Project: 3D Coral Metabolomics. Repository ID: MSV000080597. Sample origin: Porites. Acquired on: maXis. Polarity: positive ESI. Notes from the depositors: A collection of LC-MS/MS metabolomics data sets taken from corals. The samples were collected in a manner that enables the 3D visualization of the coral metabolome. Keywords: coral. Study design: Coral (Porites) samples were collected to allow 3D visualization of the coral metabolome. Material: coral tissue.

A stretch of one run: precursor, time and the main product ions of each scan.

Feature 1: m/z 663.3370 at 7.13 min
```
• 81.059; 69
• 161.123; 68
• 190.932; 75
• 207.128; 62
• 213.031; 68
• 269.192; 59
• 337.101; 91
• 338.108; 80
• 345.239; 72
• 448.906; 62
• 543.397; 64
• 563.390; 66
• 578.359; 62
• 663.333; 999
```

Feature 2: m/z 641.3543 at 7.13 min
```
• 109.089; 130
• 134.980; 125
• 161.085; 141
• 179.138; 137
• 310.755; 146
• 321.292; 173
• 346.241; 180
• 348.193; 127
• 406.204; 127
• 417.309; 130
• 533.454; 132
• 561.396; 999
• 562.397; 307
• 563.406; 150
```

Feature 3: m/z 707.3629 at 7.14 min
```
• 239.090; 86
• 261.065; 88
• 285.183; 78
• 327.062; 90
• 336.217; 78
• 337.100; 232
• 337.797; 78
• 397.276; 80
• 419.254; 117
• 515.193; 88
• 519.184; 86
• 606.426; 174
• 607.416; 129
• 707.363; 999
```

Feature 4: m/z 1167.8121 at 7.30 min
```
• 300.916; 32
• 337.098; 33
• 397.274; 40
• 413.236; 39
• 417.235; 111
• 419.251; 999
• 420.256; 256
• 420.307; 31
• 421.263; 37
• 791.439; 31
• 791.511; 34
• 793.529; 39
• 794.532; 34
```

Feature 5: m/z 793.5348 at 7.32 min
```
• 239.081; 56
• 248.184; 71
• 262.071; 54
• 337.100; 93
• 379.208; 57
• 383.085; 59
• 397.272; 176
• 397.343; 58
• 400.283; 63
• 417.246; 71
• 419.251; 999
• 420.254; 182
• 421.267; 84
• 449.319; 72
```

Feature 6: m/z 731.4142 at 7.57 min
```
• 225.144; 132
• 248.899; 160
• 295.332; 102
• 335.218; 101
• 337.103; 999
• 338.106; 257
• 338.163; 89
• 357.868; 210
• 399.288; 309
• 400.294; 101
• 417.292; 328
• 418.294; 97
• 439.277; 106
• 475.299; 112
```

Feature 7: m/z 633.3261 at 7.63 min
```
• 168.039; 41
• 169.071; 45
• 173.131; 55
• 187.133; 48
• 221.115; 50
• 279.208; 46
• 337.110; 43
• 371.161; 62
• 415.285; 45
• 442.665; 46
• 513.029; 43
• 513.475; 41
• 630.431; 44
• 633.326; 999
```

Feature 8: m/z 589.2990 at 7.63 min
```
• 45.965; 60
• 80.934; 67
• 90.033; 61
• 124.976; 54
• 144.072; 52
• 165.109; 57
• 170.008; 54
• 256.256; 55
• 317.243; 53
• 329.201; 59
• 426.697; 50
• 469.351; 123
• 470.332; 65
• 589.299; 999
```

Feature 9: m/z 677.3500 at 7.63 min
```
• 109.090; 66
• 148.055; 66
• 176.054; 66
• 315.676; 63
• 355.130; 76
• 417.219; 70
• 519.329; 68
• 557.394; 84
• 575.411; 151
• 576.419; 67
• 577.427; 67
• 581.292; 66
• 590.294; 76
• 677.352; 999
```

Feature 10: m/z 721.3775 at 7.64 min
```
• 126.013; 107
• 178.115; 106
• 184.070; 93
• 221.135; 132
• 285.179; 83
• 296.950; 132
• 322.955; 91
• 337.110; 82
• 400.189; 90
• 583.254; 83
• 619.451; 90
• 620.437; 199
• 621.450; 179
• 721.379; 999
```

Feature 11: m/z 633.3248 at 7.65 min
```
• 133.076; 56
• 133.092; 68
• 147.106; 58
• 173.125; 77
• 197.121; 56
• 277.222; 66
• 299.147; 67
• 365.131; 58
• 371.222; 58
• 373.205; 97
• 377.264; 56
• 466.366; 57
• 513.368; 108
• 633.324; 999
```

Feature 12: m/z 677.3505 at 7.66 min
```
• 85.059; 75
• 243.143; 70
• 297.132; 74
• 303.162; 73
• 306.066; 65
• 338.974; 69
• 353.260; 98
• 373.212; 105
• 374.213; 65
• 493.193; 66
• 576.418; 81
• 649.186; 69
• 674.488; 117
• 677.352; 999
```
